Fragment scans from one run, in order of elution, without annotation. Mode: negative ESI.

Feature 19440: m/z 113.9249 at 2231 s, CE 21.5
57.033 [3]
59.049 [4]
68.994 [100]
69.998 [87]
97.930 [4]
113.925 [24]

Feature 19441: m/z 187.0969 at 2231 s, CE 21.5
55.033 [3]
56.056 [4]
99.925 [4]
125.096 [38]
129.935 [4]
142.897 [20]
143.898 [32]
158.892 [34]
159.893 [43]
187.097 [100]

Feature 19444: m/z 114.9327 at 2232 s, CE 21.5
68.994 [94]
97.930 [8]
99.924 [34]
114.933 [100]

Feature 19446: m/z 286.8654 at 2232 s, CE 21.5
71.032 [22]
112.984 [8]
145.124 [4]
154.926 [5]
160.888 [16]
221.224 [4]
254.875 [100]

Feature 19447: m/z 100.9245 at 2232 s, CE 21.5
70.879 [11]
100.925 [100]

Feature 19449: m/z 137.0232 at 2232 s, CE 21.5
71.033 [31]
71.039 [54]
71.042 [23]
75.930 [16]
93.033 [79]
93.044 [79]
137.023 [100]

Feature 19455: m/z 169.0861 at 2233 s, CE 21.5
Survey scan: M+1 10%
70.962 [12]
70.966 [17]
71.049 [7]
97.064 [6]
125.060 [6]
125.096 [100]
169.086 [32]

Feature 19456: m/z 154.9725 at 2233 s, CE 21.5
58.990 [12]
60.986 [25]
68.994 [19]
111.080 [2]
112.984 [100]
154.972 [2]

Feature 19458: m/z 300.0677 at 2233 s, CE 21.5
96.052 [6]
112.984 [100]
118.923 [6]
187.941 [16]
211.939 [15]
231.931 [16]
255.930 [22]
298.030 [5]

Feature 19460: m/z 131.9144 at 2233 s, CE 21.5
71.036 [9]
71.040 [11]
87.051 [4]
99.924 [13]
100.932 [6]
115.919 [100]

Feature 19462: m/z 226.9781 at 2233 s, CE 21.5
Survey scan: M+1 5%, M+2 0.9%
68.994 [8]
112.984 [100]

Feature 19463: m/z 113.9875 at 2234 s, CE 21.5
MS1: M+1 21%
57.033 [3]
59.049 [5]
68.994 [100]
69.998 [84]
71.029 [5]
71.033 [2]
97.930 [3]
113.988 [16]

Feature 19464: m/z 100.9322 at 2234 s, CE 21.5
99.924 [35]
100.925 [50]
100.932 [95]
100.945 [100]

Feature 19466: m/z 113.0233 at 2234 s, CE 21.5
68.994 [100]

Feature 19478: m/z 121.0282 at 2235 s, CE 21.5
71.028 [12]
91.021 [4]
94.028 [4]
121.028 [100]

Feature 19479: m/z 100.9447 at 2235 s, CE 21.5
99.924 [37]
100.924 [53]
100.932 [97]
100.945 [100]
101.023 [3]

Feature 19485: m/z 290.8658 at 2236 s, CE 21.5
112.984 [2]
164.888 [10]
196.960 [2]
258.876 [100]
290.866 [2]

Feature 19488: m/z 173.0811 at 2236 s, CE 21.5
60.964 [7]
71.037 [28]
71.041 [14]
76.957 [9]
78.953 [15]
111.080 [57]
112.984 [26]
170.097 [7]
173.081 [100]

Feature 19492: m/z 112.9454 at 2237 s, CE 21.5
59.049 [2]
68.994 [100]

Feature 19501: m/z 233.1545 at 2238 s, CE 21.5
70.023 [21]
112.984 [12]
138.999 [20]
157.884 [10]
158.883 [3]
158.893 [6]
159.893 [12]
188.942 [7]
200.939 [39]
201.940 [29]
233.154 [100]

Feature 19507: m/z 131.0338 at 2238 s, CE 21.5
71.029 [26]
71.037 [88]
71.041 [47]
87.043 [77]
99.924 [28]
113.925 [100]
115.986 [23]
131.033 [37]

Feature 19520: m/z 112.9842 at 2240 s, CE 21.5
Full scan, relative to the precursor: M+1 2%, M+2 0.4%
68.994 [100]
112.984 [9]

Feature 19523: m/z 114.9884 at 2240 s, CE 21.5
59.012 [4]
68.994 [100]
97.930 [6]
99.924 [58]
114.989 [11]

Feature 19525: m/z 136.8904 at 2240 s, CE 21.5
93.033 [13]
93.044 [10]
108.971 [3]
136.891 [100]

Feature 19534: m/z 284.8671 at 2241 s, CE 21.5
52.991 [3]
65.975 [2]
69.911 [19]
69.915 [6]
112.984 [19]
158.889 [9]
179.914 [2]
252.877 [100]
284.866 [3]

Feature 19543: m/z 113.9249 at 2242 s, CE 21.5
57.033 [4]
59.049 [5]
68.994 [100]
69.998 [90]
97.930 [2]
113.925 [23]

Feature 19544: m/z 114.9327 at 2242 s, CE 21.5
68.994 [92]
97.930 [11]
99.924 [39]
114.933 [100]

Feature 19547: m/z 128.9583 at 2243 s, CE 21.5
61.987 [33]
71.031 [41]
71.034 [45]
71.038 [100]
71.042 [62]
85.028 [53]

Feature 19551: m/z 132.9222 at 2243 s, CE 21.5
70.055 [10]
100.932 [6]
115.919 [100]
116.919 [4]
132.922 [17]

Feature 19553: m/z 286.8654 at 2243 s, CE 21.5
55.036 [3]
71.031 [15]
112.984 [6]
150.888 [4]
160.888 [11]
191.807 [4]
254.850 [7]
254.875 [100]
255.875 [4]

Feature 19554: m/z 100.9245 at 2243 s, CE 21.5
71.036 [5]
71.040 [11]
100.924 [100]

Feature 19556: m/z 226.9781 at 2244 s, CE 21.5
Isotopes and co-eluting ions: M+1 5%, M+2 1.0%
68.994 [7]
112.984 [100]

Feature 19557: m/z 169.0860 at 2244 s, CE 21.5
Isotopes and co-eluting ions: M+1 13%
62.934 [5]
70.963 [23]
71.049 [9]
125.059 [5]
125.096 [100]
169.086 [33]

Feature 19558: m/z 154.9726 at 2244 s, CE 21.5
58.990 [13]
60.986 [23]
68.994 [15]
111.080 [2]
112.984 [100]

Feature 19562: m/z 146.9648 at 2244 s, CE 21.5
61.987 [100]
71.029 [22]
71.038 [96]
71.041 [49]
117.917 [41]
125.979 [20]

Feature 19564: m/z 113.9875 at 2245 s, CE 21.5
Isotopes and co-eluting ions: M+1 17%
57.033 [2]
59.049 [3]
68.994 [100]
69.998 [88]
71.030 [7]
97.930 [3]
113.988 [15]

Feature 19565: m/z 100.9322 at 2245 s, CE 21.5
83.929 [2]
100.932 [100]

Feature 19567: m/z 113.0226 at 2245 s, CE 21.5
68.994 [100]

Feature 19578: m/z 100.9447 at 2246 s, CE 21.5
93.984 [2]
100.945 [100]

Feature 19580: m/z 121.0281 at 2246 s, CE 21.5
85.934 [3]
103.881 [4]
103.888 [3]
104.110 [3]
121.028 [100]

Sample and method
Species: Solanum lycopersicum
Acquired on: Thermo Q Exactive Plus Orbitrap
Study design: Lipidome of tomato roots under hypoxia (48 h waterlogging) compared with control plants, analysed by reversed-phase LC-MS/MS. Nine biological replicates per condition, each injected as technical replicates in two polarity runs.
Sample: strain: Moneymaker; material: roots; method: C30 reversed phase, negative mode; treatment: control (no waterlogging); extract: isopropanol/chloroform/methanol lipid extraction
Title: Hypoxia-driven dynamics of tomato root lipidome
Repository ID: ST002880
